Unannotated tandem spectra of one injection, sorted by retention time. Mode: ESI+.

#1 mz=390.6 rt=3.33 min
n m/e Abundance
1 114.9 4482
2 121.9 3706
3 125.9 3879
4 131.9 3447
5 148.8 10000
6 150.8 3879
7 152.7 3535
8 158.8 3276
9 208.7 4397
10 221.6 4482
11 228.1 3535
12 242.5 4482
13 242.7 4050
14 260.4 3103
15 266.7 3621
16 273.7 3015
17 274.5 4397
18 279.4 3015
19 284.4 3706
20 308.3 4741
21 319.4 2930
22 329.4 3879
23 330.3 3015
24 336.4 3792
25 351.8 4050
26 355.3 3191
27 367.7 3792
28 390.6 3015

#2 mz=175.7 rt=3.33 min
n m/e Abundance
1 55.2 1597
2 106.8 3299
3 113.0 4257
4 116.7 8937
5 120.8 5109
6 122.8 9795
7 130.9 2234
8 134.3 3193
9 134.7 4898
10 138.7 10000
11 140.7 5960
12 147.5 2340
13 152.7 4046
14 156.7 7234
15 157.7 4366
16 159.7 4789
17 163.1 2449
18 166.7 2449

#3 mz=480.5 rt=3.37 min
n m/e Abundance
1 100.8 1078
2 109.9 988
3 119.9 808
4 128.9 1048
5 143.5 1198
6 143.9 1168
7 161.8 1317
8 186.8 1048
9 196.6 1018
10 199.9 988
11 226.8 1348
12 246.5 1348
13 253.7 958
14 262.2 1348
15 334.3 1647
16 341.8 1587
17 350.3 688
18 362.6 1018
19 370.5 1348
20 377.8 1917
21 380.8 1018
22 394.2 1168
23 410.8 1018
24 437.5 1616
25 445.2 1407
26 451.0 1138
27 459.6 1198
28 480.5 10000

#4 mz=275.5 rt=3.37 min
n m/e Abundance
1 115.5 5405
2 116.7 3306
3 120.3 3306
4 123.9 3467
5 134.7 7178
6 141.1 806
7 143.8 2339
8 147.8 3225
9 154.7 3225
10 175.8 3789
11 198.6 5884
12 208.1 3708
13 208.7 3628
14 215.2 2418
15 216.6 10000
16 217.6 3628
17 231.6 5000
18 234.6 6289
19 240.6 3789
20 244.6 4275
21 248.5 3145
22 252.6 3064
23 257.6 3064

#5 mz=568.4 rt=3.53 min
n m/e Abundance
1 134.9 717
2 180.7 752
3 182.8 1014
4 188.4 525
5 196.8 542
6 212.8 961
7 218.7 647
8 268.7 664
9 315.6 647
10 318.5 664
11 320.7 822
12 343.6 647
13 412.7 734
14 413.8 559
15 415.2 699
16 417.7 804
17 434.1 822
18 440.4 525
19 466.1 559
20 480.6 542
21 495.5 559
22 504.8 542
23 518.2 559
24 530.9 507
25 543.4 612
26 564.3 559
27 566.4 594
28 568.4 10000

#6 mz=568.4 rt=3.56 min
n m/e Abundance
1 124.8 799
2 132.9 821
3 133.9 756
4 145.0 1123
5 165.8 821
6 176.8 907
7 185.8 691
8 283.7 799
9 302.7 691
10 317.4 1080
11 319.4 713
12 329.4 1296
13 330.5 821
14 351.3 799
15 370.3 756
16 374.3 842
17 382.6 950
18 390.3 778
19 409.2 950
20 416.3 1469
21 450.7 972
22 456.0 864
23 477.5 1102
24 508.0 799
25 530.3 907
26 550.4 864
27 566.3 778
28 568.4 10000

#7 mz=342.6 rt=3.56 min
n m/e Abundance
1 111.9 1121
2 112.9 1075
3 126.9 847
4 138.5 1121
5 157.8 1190
6 158.1 823
7 188.6 1304
8 203.2 892
9 218.6 1373
10 234.0 847
11 236.5 778
12 264.5 778
13 268.5 1121
14 281.5 984
15 282.0 961
16 285.7 870
17 293.4 1282
18 293.9 1190
19 296.4 847
20 298.9 1006
21 300.9 1006
22 302.5 1098
23 311.6 1235
24 312.6 2426
25 313.6 1647
26 314.6 823
27 325.6 915
28 342.6 10000

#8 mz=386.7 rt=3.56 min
n m/e Abundance
1 108.0 3425
2 156.8 3333
3 174.7 3982
4 195.8 4814
5 204.8 10000
6 205.8 4353
7 215.3 4722
8 222.8 4907
9 242.5 3518
10 285.9 3889
11 288.2 3796
12 290.4 3796
13 298.4 4167
14 300.4 4353
15 308.4 3333
16 310.6 4167
17 311.4 3425
18 317.6 3425
19 320.4 4260
20 325.6 3982
21 329.3 3704
22 332.3 3889
23 335.3 4907
24 339.0 4814
25 364.6 3796
26 370.3 4722
27 374.5 4260
28 384.6 3518

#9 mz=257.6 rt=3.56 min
n m/e Abundance
1 64.0 5054
2 95.9 2966
3 109.9 4614
4 116.8 4065
5 129.9 5273
6 134.7 10000
7 148.4 3735
8 166.1 5713
9 170.8 4507
10 176.8 1318
11 177.8 5713
12 182.6 4727
13 198.6 7690
14 200.6 3958
15 207.2 1649
16 212.6 4285
17 214.8 1868
18 216.6 3958
19 216.6 4836
20 233.1 1979
21 235.1 2089
22 235.6 4836
23 236.6 5713
24 236.6 7471
25 241.6 4285
26 248.5 4944
27 252.6 5605
28 255.5 5825

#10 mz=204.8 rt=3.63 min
n m/e Abundance
1 102.8 5142
2 104.8 4475
3 110.8 3713
4 112.8 4285
5 116.8 4189
6 124.8 10000
7 136.8 5234
8 138.7 3713
9 140.8 4380
10 141.9 3904
11 142.0 3618
12 144.8 4285
13 145.7 5615
14 149.9 4094
15 156.7 5430
16 161.7 4954
17 174.7 8569
18 176.2 4380
19 180.6 3809
20 200.7 4573
21 201.1 476

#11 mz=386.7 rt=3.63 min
n m/e Abundance
1 72.0 1573
2 102.9 1168
3 125.8 1320
4 132.3 1345
5 133.7 914
6 140.0 939
7 148.5 863
8 153.1 1244
9 156.9 964
10 177.8 2006
11 178.8 1066
12 204.4 812
13 204.8 10000
14 205.8 1573
15 213.6 1066
16 232.5 1345
17 237.5 1548
18 242.5 812
19 255.5 1345
20 263.5 1270
21 264.5 837
22 269.6 914
23 274.7 914
24 285.6 863
25 303.7 1015
26 314.4 939
27 320.4 1091
28 330.3 1320

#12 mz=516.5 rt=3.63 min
n m/e Abundance
1 75.1 1114
2 98.5 1503
3 107.3 984
4 128.9 1581
5 134.8 1114
6 135.4 1243
7 137.6 933
8 199.8 1191
9 214.8 2876
10 215.8 2047
11 225.8 958
12 234.0 1295
13 242.6 1140
14 250.7 1191
15 275.7 1010
16 282.7 984
17 285.7 10000
18 286.7 2642
19 306.8 933
20 320.4 958
21 321.4 1036
22 366.6 1243
23 384.2 958
24 386.3 1088
25 444.1 933
26 498.5 1218
27 516.4 984
28 516.5 1373

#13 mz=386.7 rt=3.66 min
n m/e Abundance
1 75.4 778
2 109.9 1111
3 160.7 1022
4 174.7 1022
5 177.8 1155
6 178.8 1222
7 179.8 978
8 190.8 889
9 192.3 845
10 204.2 1200
11 204.8 978
12 204.8 10000
13 205.7 778
14 205.8 2778
15 218.6 867
16 223.7 1111
17 242.5 1200
18 261.0 978
19 275.7 800
20 291.9 1200
21 300.4 978
22 308.4 1155
23 309.4 845
24 310.6 889
25 326.7 822
26 327.4 1089
27 336.4 1044
28 352.3 1000

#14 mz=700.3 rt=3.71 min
n m/e Abundance
1 130.9 2312
2 204.8 1508
3 241.8 302
4 346.7 2664
5 416.5 2864
6 439.1 1458
7 449.1 2010
8 452.1 1859
9 468.1 1809
10 472.0 1809
11 483.8 2563
12 490.3 503
13 492.0 1256
14 511.6 1356
15 529.9 1709
16 563.8 1156
17 564.9 1709
18 567.9 2261
19 577.8 2010
20 587.9 754
21 611.8 1709
22 619.8 1658
23 624.7 1909
24 664.1 1306
25 696.3 1558
26 697.2 1658
27 698.3 1458
28 700.3 10000

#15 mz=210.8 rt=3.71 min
n m/e Abundance
1 88.8 4014
2 98.8 3379
3 106.8 3872
4 124.8 6196
5 124.8 634
6 127.6 3240
7 129.0 1759
8 129.8 4014
9 133.8 4153
10 134.3 4294
11 134.7 5981
12 137.6 3660
13 137.8 3240
14 142.8 10000
15 144.9 2183
16 145.0 2534
17 155.7 3943
18 156.8 2534
19 162.3 3801
20 172.7 3169
21 174.8 2605
22 182.1 493
23 186.7 4648
24 191.2 1267
25 192.8 3098
26 210.8 2465

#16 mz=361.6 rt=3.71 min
n m/e Abundance
1 78.5 6064
2 123.0 4895
3 155.9 4255
4 164.8 4255
5 180.8 5747
6 182.9 4468
7 213.8 5000
8 244.5 4255
9 248.7 4363
10 254.2 5215
11 258.5 4363
12 265.4 4575
13 270.7 5425
14 303.4 4255
15 305.4 5532
16 308.4 7446
17 313.4 6382
18 316.4 5107
19 318.6 4680
20 320.4 4680
21 322.9 4788
22 323.4 5215
23 323.4 4788
24 329.5 5107
25 337.1 5850
26 340.6 4575
27 346.3 5000
28 361.6 10000

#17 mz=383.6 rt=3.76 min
n m/e Abundance
1 48.1 956
2 59.0 1447
3 132.9 1790
4 143.8 1030
5 155.9 1177
6 177.8 1078
7 177.9 1005
8 182.9 1617
9 184.8 956
10 198.8 1078
11 204.8 1177
12 204.8 10000
13 220.3 1226
14 254.7 1226
15 261.0 1250
16 269.5 1495
17 273.7 1078
18 278.5 1201
19 278.7 1177
20 284.7 1177
21 289.0 956
22 290.9 1103
23 292.7 1152
24 314.4 1005
25 341.7 1177
26 381.6 1323
27 383.6 2646
28 383.7 1078

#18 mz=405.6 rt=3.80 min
n m/e Abundance
1 122.4 1409
2 161.8 1351
3 176.8 1267
4 220.8 1521
5 232.7 1239
6 242.7 1577
7 252.5 1323
8 282.7 1239
9 288.0 1239
10 291.4 1183
11 294.6 1323
12 303.9 1409
13 306.8 1351
14 308.6 1211
15 320.4 1465
16 338.7 1211
17 349.8 1409
18 357.3 1409
19 363.3 1859
20 365.3 1437
21 392.7 1323
22 399.6 1267
23 402.6 1267
24 403.1 1183
25 403.6 1267
26 405.6 10000
27 405.6 1521
28 405.8 1465

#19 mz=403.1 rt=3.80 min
n m/e Abundance
1 62.1 6807
2 110.6 695
3 132.9 10000
4 136.9 1805
5 145.0 1389
6 146.4 6250
7 152.7 5278
8 172.8 4307
9 173.7 1666
10 185.8 6113
11 187.8 7363
12 204.8 6943
13 205.8 4307
14 231.6 6943
15 254.7 4861
16 278.0 3750
17 311.4 6387
18 314.5 6943
19 315.3 4861
20 326.4 5557
21 340.7 5415
22 344.9 5000
23 346.3 5972
24 352.3 5415
25 355.4 4722
26 380.3 7500
27 380.5 1666
28 390.6 6665

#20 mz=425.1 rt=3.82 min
n m/e Abundance
1 132.9 5669
2 142.9 6719
3 143.8 8955
4 144.3 6865
5 165.8 9404
6 166.3 10000
7 170.1 5225
8 176.8 5967
9 187.8 5820
10 196.8 5073
11 204.8 5371
12 208.9 6118
13 234.1 9253
14 238.8 5371
15 239.8 6567
16 281.4 7910
17 284.4 5820
18 291.4 7759
19 315.6 5225
20 317.4 7314
21 323.7 6421
22 332.5 6421
23 352.9 8809
24 367.3 5522
25 392.1 7017
26 394.6 8057
27 422.5 5967
28 425.0 6567

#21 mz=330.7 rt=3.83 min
n m/e Abundance
1 83.9 4790
2 104.9 3530
3 134.9 2185
4 148.8 4958
5 152.6 2856
6 174.7 840
7 178.6 3950
8 181.1 2269
9 183.8 4033
10 194.7 3025
11 219.9 924
12 243.0 3696
13 244.5 5044
14 260.7 1093
15 267.8 4202
16 272.4 3613
17 272.7 2017
18 273.6 2522
19 279.5 3193
20 290.4 3193
21 299.4 4707
22 299.7 2856
23 310.6 2856
24 328.7 2773
25 330.7 10000
26 330.8 1177

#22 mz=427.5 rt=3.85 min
n m/e Abundance
1 101.9 1973
2 123.8 2148
3 131.2 1584
4 132.9 1549
5 143.8 1830
6 158.8 1619
7 160.9 1654
8 214.6 1830
9 269.5 1478
10 297.3 1901
11 302.6 1830
12 320.9 1409
13 329.4 1444
14 330.9 1760
15 342.3 1409
16 343.9 1865
17 351.3 1584
18 366.8 1865
19 368.8 2113
20 382.3 1760
21 387.2 1549
22 391.6 1409
23 392.7 1549
24 402.2 1725
25 412.2 1444
26 424.5 1549
27 425.5 1549
28 427.5 10000

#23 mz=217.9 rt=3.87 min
n m/e Abundance
1 71.8 2695
2 85.9 2695
3 87.9 2798
4 101.9 4248
5 105.9 2539
6 118.9 2798
7 120.8 2073
8 121.8 2177
9 121.9 2383
10 130.8 2177
11 130.8 2073
12 152.7 2124
13 155.9 1917
14 163.7 2124
15 165.7 2642
16 173.8 1969
17 173.9 5801
18 174.2 2383
19 174.7 3833
20 176.7 2073
21 180.7 1865
22 199.3 2747
23 199.9 4714
24 200.9 1865
25 204.6 2642
26 208.6 2177
27 217.9 10000
28 218.2 2332

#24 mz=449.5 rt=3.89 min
n m/e Abundance
1 66.3 3467
2 116.9 2727
3 130.9 2783
4 132.9 6362
5 143.9 2727
6 145.9 2842
7 157.8 3069
8 165.8 2329
9 176.8 2329
10 182.8 2386
11 268.7 2671
12 304.5 2386
13 318.4 3296
14 330.3 3125
15 350.3 2783
16 350.5 2500
17 364.3 2216
18 365.8 2671
19 372.3 3296
20 396.2 2954
21 402.2 3010
22 408.3 2273
23 424.0 2500
24 444.1 2954
25 446.5 2954
26 447.0 2898
27 447.5 2329
28 449.5 10000

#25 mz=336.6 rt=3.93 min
n m/e Abundance
1 108.9 5269
2 131.7 5806
3 134.7 3762
4 141.1 538
5 145.6 3979
6 146.8 3442
7 155.7 4302
8 183.8 4302
9 206.6 3442
10 208.0 5161
11 209.7 5054
12 219.9 4731
13 241.9 3872
14 245.2 5054
15 248.5 5698
16 250.0 5483
17 253.5 4409
18 268.5 5054
19 275.0 4624
20 276.5 10000
21 278.5 3547
22 292.9 4302
23 294.4 4839
24 295.5 5054
25 296.4 5161
26 299.9 5054
27 312.4 3442
28 317.4 3655

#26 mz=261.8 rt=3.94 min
n m/e Abundance
1 46.5 2190
2 57.1 1611
3 81.6 2314
4 101.9 1736
5 113.8 1818
6 119.1 1488
7 120.8 1901
8 122.7 1859
9 145.9 1736
10 155.0 1570
11 155.7 2107
12 156.9 1611
13 160.7 2025
14 160.9 1901
15 171.1 1528
16 174.6 1859
17 199.9 10000
18 199.9 2148
19 200.6 2561
20 200.9 1777
21 202.6 3760
22 216.6 2107
23 218.6 1901
24 219.6 1942
25 219.6 2025
26 236.6 2810
27 252.6 1859
28 261.8 1736

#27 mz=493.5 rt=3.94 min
n m/e Abundance
1 115.8 1584
2 118.0 1478
3 132.9 1831
4 147.8 1478
5 165.8 2078
6 176.8 1514
7 196.9 1620
8 209.8 1409
9 221.8 1373
10 230.6 1338
11 248.5 1831
12 289.1 1971
13 310.4 1866
14 322.7 1338
15 330.9 2007
16 359.3 1549
17 374.4 1725
18 400.5 1409
19 406.7 1584
20 416.4 1409
21 419.2 2007
22 424.2 2042
23 433.2 1584
24 440.1 1936
25 470.3 2148
26 485.1 1514
27 490.5 1691
28 493.5 10000

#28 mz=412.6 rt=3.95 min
n m/e Abundance
1 170.7 4443
2 220.7 4221
3 243.9 7222
4 252.6 4443
5 252.8 3889
6 257.7 4443
7 274.4 3665
8 289.1 4221
9 296.6 3774
10 300.4 3774
11 300.7 10000
12 334.3 3774
13 336.3 3997
14 346.3 5444
15 352.4 3774
16 358.7 3889
17 368.3 5664
18 370.3 3774
19 377.8 4221
20 380.3 5776
21 383.1 4888
22 388.3 7329
23 390.3 7441
24 390.7 5220
25 398.7 5107
26 409.6 4443
27 409.7 6108
28 412.6 4331

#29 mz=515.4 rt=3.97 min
n m/e Abundance
1 45.0 3210
2 132.9 2839
3 133.9 3396
4 165.8 3704
5 179.8 3086
6 184.9 2098
7 187.8 3086
8 198.8 2161
9 205.7 2964
10 207.8 1975
11 210.8 2778
12 286.7 2407
13 314.6 2161
14 317.7 2715
15 322.7 2469
16 334.7 1975
17 340.3 2900
18 340.5 2407
19 366.6 2532
20 412.2 3147
21 422.2 2161
22 427.7 3643
23 433.2 2900
24 446.2 2098
25 472.1 2161
26 496.5 3210
27 497.0 3086
28 515.5 10000

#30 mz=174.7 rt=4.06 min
n m/e Abundance
1 54.4 3357
2 57.2 2258
3 62.2 3098
4 64.0 1549
5 87.8 2194
6 96.7 2194
7 105.8 2773
8 106.8 3225
9 106.9 2969
10 115.8 2839
11 116.7 2773
12 116.9 2386
13 120.8 2323
14 138.7 10000
15 144.8 2581
16 156.7 2644
17 158.7 3225
18 160.8 1742
19 163.7 4321
20 174.7 7358

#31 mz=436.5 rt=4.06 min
n m/e Abundance
1 115.9 3181
2 144.9 3560
3 149.7 6592
4 161.3 5000
5 183.8 2954
6 201.8 3789
7 205.6 2878
8 240.6 3105
9 245.6 3408
10 279.4 3030
11 280.5 2651
12 295.6 2576
13 296.4 2954
14 310.4 2197
15 318.3 5000
16 321.0 3181
17 321.4 4092
18 323.4 4546
19 345.8 3408
20 351.3 3030
21 355.3 4319
22 357.2 2954
23 372.7 4092
24 378.3 2197
25 382.2 2727
26 416.2 2727
27 436.5 10000
28 436.7 3484

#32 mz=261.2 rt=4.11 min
n m/e Abundance
1 129.8 4702
2 141.8 4802
3 145.7 5806
4 149.3 4905
5 161.8 3601
6 179.9 5898
7 180.6 4302
8 182.7 4001
9 194.6 5498
10 196.8 2500
11 199.9 9404
12 200.6 5806
13 204.8 2401
14 213.6 5405
15 214.1 2101
16 217.6 4702
17 218.0 1300
18 226.6 5303
19 227.7 4402
20 229.5 4905
21 230.6 4001
22 234.9 4905
23 236.6 10000
24 236.7 5103
25 237.6 4905
26 240.2 3301
27 244.6 9106
28 253.8 3301

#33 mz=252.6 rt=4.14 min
n m/e Abundance
1 68.0 2174
2 106.9 2174
3 111.0 923
4 132.7 2500
5 135.9 1847
6 148.0 3423
7 155.6 2825
8 161.1 2281
9 162.3 2661
10 165.2 3857
11 167.8 1685
12 172.9 1305
13 178.7 2445
14 179.6 2881
15 184.7 2881
16 187.2 2825
17 192.8 2661
18 198.6 3967
19 198.7 2336
20 199.6 2825
21 205.6 2336
22 210.6 2935
23 216.6 3804
24 229.1 2064
25 234.6 10000
26 235.6 4077
27 235.8 1250
28 252.5 2610

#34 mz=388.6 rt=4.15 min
n m/e Abundance
1 148.8 1652
2 166.8 1055
3 204.8 1560
4 206.8 1284
5 217.6 2568
6 226.8 229
7 230.7 1284
8 255.7 504
9 256.5 2156
10 270.1 917
11 274.6 1606
12 282.4 1469
13 291.4 2111
14 298.8 551
15 299.5 1743
16 303.6 1055
17 314.3 2294
18 332.3 1239
19 336.7 1788
20 338.3 1284
21 354.3 1606
22 355.3 1835
23 358.7 1193
24 371.5 1331
25 372.5 1560
26 382.2 1835
27 388.6 1147
28 388.6 10000

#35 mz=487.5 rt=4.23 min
n m/e Abundance
1 92.1 2183
2 100.9 2234
3 133.2 2385
4 144.7 3047
5 144.8 1827
6 153.9 2639
7 184.9 1726
8 280.5 2030
9 294.4 3250
10 302.4 1625
11 316.4 1776
12 333.3 2437
13 357.0 2234
14 368.4 1675
15 383.3 1980
16 384.4 1929
17 387.3 2081
18 388.7 2996
19 390.2 2030
20 397.2 2335
21 398.4 2335
22 407.2 3147
23 410.2 2539
24 423.1 2081
25 428.2 2588
26 446.2 2284
27 451.1 2183
28 487.5 10000

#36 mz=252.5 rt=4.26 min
n m/e Abundance
1 58.7 2629
2 69.6 3486
3 74.5 2229
4 97.8 2400
5 106.9 2971
6 107.9 2571
7 116.7 2344
8 134.7 2172
9 138.6 2285
10 145.8 2172
11 158.7 2629
12 176.6 2285
13 179.8 1257
14 198.6 3313
15 199.6 3486
16 214.6 2856
17 216.6 10000
18 217.6 2800
19 220.9 1028
20 234.6 6860
21 235.1 685
22 237.1 1143
23 237.2 514
24 252.6 2686

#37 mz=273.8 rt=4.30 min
n m/e Abundance
1 67.2 3743
2 77.8 2993
3 101.9 2722
4 110.6 3401
5 116.7 2993
6 119.3 2993
7 121.1 3335
8 126.6 3401
9 127.1 2993
10 148.9 2722
11 160.7 2993
12 161.3 4626
13 164.8 2993
14 187.8 2925
15 192.8 3877
16 196.0 3401
17 198.6 4697
18 198.6 3606
19 200.3 4153
20 214.8 2859
21 216.6 4763
22 222.3 2993
23 229.9 2791
24 230.3 3401
25 230.6 3743
26 234.6 10000
27 262.0 2993
28 273.8 4558

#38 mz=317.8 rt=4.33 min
n m/e Abundance
1 83.5 2749
2 85.6 2900
3 105.0 3281
4 108.9 3740
5 143.8 3130
6 144.7 3206
7 150.8 1680
8 170.7 3206
9 175.8 2900
10 217.2 3281
11 219.6 3511
12 224.6 3130
13 228.5 3206
14 244.0 3589
15 244.9 2671
16 255.9 10000
17 264.0 3511
18 264.6 3206
19 267.5 3665
20 269.5 3589
21 269.8 3206
22 271.2 3206
23 273.6 4885
24 282.5 4351
25 286.4 3281
26 299.9 3054
27 307.6 3281
28 315.8 3130

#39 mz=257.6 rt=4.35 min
n m/e Abundance
1 73.0 631
2 97.8 5474
3 108.8 3262
4 110.9 1578
5 135.9 3052
6 142.9 3894
7 143.3 5576
8 182.6 3682
9 193.7 7471
10 198.6 3894
11 200.6 3894
12 205.1 631
13 214.6 4102
14 218.6 3474
15 220.6 3999
16 223.1 1262
17 234.6 10000
18 236.6 4631
19 237.6 4316
20 238.0 1683
21 251.5 3789
22 252.5 4946
23 254.5 5786
24 255.5 3579

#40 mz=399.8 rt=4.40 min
n m/e Abundance
1 48.4 5444
2 54.7 6558
3 88.2 4333
4 102.9 5444
5 126.6 4443
6 134.4 5776
7 138.3 4778
8 154.7 4333
9 184.1 4111
10 194.2 9888
11 195.2 10000
12 195.7 4888
13 196.2 5000
14 196.7 5669
15 211.6 5889
16 230.6 4888
17 250.5 4443
18 253.0 4666
19 276.5 4333
20 278.4 5332
21 292.4 5225
22 319.6 6221
23 324.8 4333
24 338.7 4221
25 339.3 4556
26 359.3 4333
27 372.3 5112
28 376.3 5112

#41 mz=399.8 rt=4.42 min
n m/e Abundance
1 156.1 3564
2 194.2 2607
3 195.2 2341
4 195.7 2925
5 229.6 4255
6 230.2 2341
7 230.6 10000
8 231.1 2446
9 231.6 5264
10 237.6 3245
11 238.1 2820
12 238.6 3191
13 239.1 2394
14 239.6 2341
15 240.1 2712
16 278.4 2341
17 298.6 2551
18 299.4 2712
19 316.1 2551
20 323.4 3511
21 330.3 2500
22 335.1 2341
23 335.3 2551
24 340.0 3831
25 348.5 2446
26 361.6 2871
27 379.8 2607
28 398.3 3564

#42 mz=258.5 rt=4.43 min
n m/e Abundance
1 112.7 3889
2 128.8 3518
3 131.7 4167
4 136.7 5557
5 154.8 3333
6 172.7 5093
7 174.7 4629
8 176.4 3704
9 194.6 4260
10 198.6 4260
11 198.6 4629
12 199.6 4443
13 200.6 7129
14 218.6 3796
15 234.6 10000
16 235.6 3704
17 236.6 5835
18 237.6 3425

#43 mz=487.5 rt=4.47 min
n m/e Abundance
1 100.1 1299
2 178.7 1532
3 242.5 1377
4 258.1 1584
5 267.2 1455
6 293.4 1714
7 303.8 1247
8 313.6 1195
9 350.3 1818
10 352.1 1714
11 352.3 1143
12 368.3 2156
13 383.7 1350
14 384.5 1195
15 386.2 1455
16 388.0 1221
17 394.6 1169
18 410.2 1896
19 413.6 1247
20 428.2 1195
21 431.2 1324
22 442.2 1896
23 445.1 1299
24 446.1 1506
25 469.5 2260
26 485.5 1428
27 487.4 1221
28 487.5 10000

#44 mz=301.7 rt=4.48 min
n m/e Abundance
1 132.9 3357
2 138.9 3635
3 162.8 2517
4 165.5 3496
5 184.2 2727
6 186.4 2517
7 186.7 2378
8 205.3 2588
9 218.6 3428
10 221.3 3706
11 228.9 2588
12 230.3 3777
13 230.6 3496
14 231.6 3496
15 233.7 3076
16 234.3 3286
17 243.2 3147
18 243.7 3357
19 252.2 8184
20 252.7 3076
21 258.5 3357
22 263.5 2866
23 269.5 2656
24 272.5 3218
25 273.1 2937
26 283.8 4197
27 297.4 2517
28 301.8 10000

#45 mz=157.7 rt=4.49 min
n m/e Abundance
1 50.4 3462
2 65.5 4233
3 65.9 2925
4 99.3 3308
5 114.9 6309
6 115.8 5537
7 116.7 5156
8 116.8 2693
9 119.9 3616
10 120.7 2847
11 120.7 4001
12 124.8 7461
13 125.8 4233
14 129.8 1924
15 133.8 10000
16 134.7 6465
17 137.8 2847
18 138.7 2769
19 142.8 5078

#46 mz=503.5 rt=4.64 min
n m/e Abundance
1 115.9 2390
2 127.5 2766
3 183.8 2013
4 210.8 2264
5 312.4 2139
6 314.3 2390
7 341.4 2578
8 353.8 2830
9 374.8 2830
10 375.5 2830
11 381.3 3081
12 389.2 2390
13 390.2 2578
14 396.2 2705
15 396.2 2766
16 424.2 3774
17 428.7 2642
18 446.1 2705
19 446.6 2578
20 447.1 2013
21 456.5 2705
22 459.4 2452
23 463.3 2390
24 469.0 2327
25 482.5 2515
26 486.5 3271
27 501.5 2766
28 503.5 10000

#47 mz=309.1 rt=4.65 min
n m/e Abundance
1 135.9 7344
2 156.1 7344
3 187.0 7500
4 202.8 10000
5 210.6 6719
6 214.1 6406
7 219.3 6875
8 225.6 8281
9 225.8 7031
10 233.2 7812
11 237.4 7188
12 243.7 7031
13 247.5 7656
14 254.2 6562
15 259.6 6406
16 260.5 9219
17 261.2 8594
18 261.5 8438
19 261.8 6875
20 269.5 6875
21 272.5 9688
22 274.1 7500
23 286.5 8125
24 290.4 7188
25 291.4 7812
26 294.6 6875
27 299.9 7031
28 306.8 7031

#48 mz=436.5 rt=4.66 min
n m/e Abundance
1 158.4 1973
2 176.8 2751
3 204.8 2661
4 207.0 1697
5 250.7 1560
6 256.1 2385
7 297.4 1835
8 302.6 1514
9 309.4 1743
10 309.6 1790
11 310.4 2385
12 340.7 1560
13 341.3 2111
14 343.3 1560
15 349.9 2018
16 350.3 1514
17 354.4 1652
18 357.8 2064
19 366.8 2339
20 374.2 2385
21 376.2 1881
22 388.3 2018
23 390.2 1560
24 391.2 1926
25 395.9 1926
26 415.9 2477
27 436.5 10000
28 436.5 1652

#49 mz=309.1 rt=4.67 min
n m/e Abundance
1 130.0 4102
2 134.7 4399
3 141.1 1400
4 166.9 2098
5 168.8 3801
6 176.7 4197
7 196.6 4900
8 199.2 5898
9 204.8 6396
10 208.7 3801
11 215.2 3601
12 234.6 3601
13 252.5 5000
14 260.5 3899
15 261.0 4700
16 261.5 4797
17 263.5 5200
18 269.5 10000
19 270.5 7202
20 272.5 3699
21 272.7 4797
22 276.4 4102
23 281.9 4197
24 283.5 3999
25 286.9 2399
26 289.1 1801
27 306.7 2900

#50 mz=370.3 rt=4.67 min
n m/e Abundance
1 99.9 5075
2 123.3 6271
3 151.9 6271
4 174.3 8359
5 188.8 7763
6 198.6 6868
7 232.5 5675
8 243.2 7614
9 247.5 4776
10 260.5 5227
11 260.7 6569
12 267.8 5376
13 272.4 5675
14 281.0 6719
15 289.5 9403
16 289.5 10000
17 297.4 9254
18 300.4 9702
19 313.9 7315
20 317.6 7017
21 334.4 9553
22 335.5 8508
23 336.3 6420
24 344.2 4776
25 351.8 7017
26 354.3 5525
27 358.7 4776
28 368.7 5675

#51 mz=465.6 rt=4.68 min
n m/e Abundance
1 113.9 1726
2 116.7 1371
3 118.9 1820
4 157.8 1654
5 158.9 2009
6 165.4 1537
7 174.8 2174
8 184.8 1560
9 188.8 1891
10 208.8 2930
11 212.8 3760
12 226.8 3569
13 226.8 1631
14 228.8 1442
15 238.8 1512
16 240.8 1985
17 268.8 1348
18 292.8 2032
19 303.7 1631
20 318.7 3120
21 319.7 2009
22 336.7 5034
23 337.7 3831
24 354.7 1442
25 411.4 1371
26 411.6 10000
27 412.6 3120
28 432.6 1608

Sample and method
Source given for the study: Bryozoans and Tunicates
Acquired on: maXis
Study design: Benthic interaction samples (mostly bryozoans and tunicates) were collected from ARMS plates in Moorea.
Preparation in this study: Extracted with ethyl acetate and methanol; UPLC-MS/MS on a Bruker maXis qTOF.
Run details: extract: ethyl acetate and methanol; method: UPLC-MS/MS qTOF maXis; setting: ARMS plates, Moorea, Pacific Ocean
Project: Moorea Interactions 2014 UPLC-MS/MS qTOF Maxis
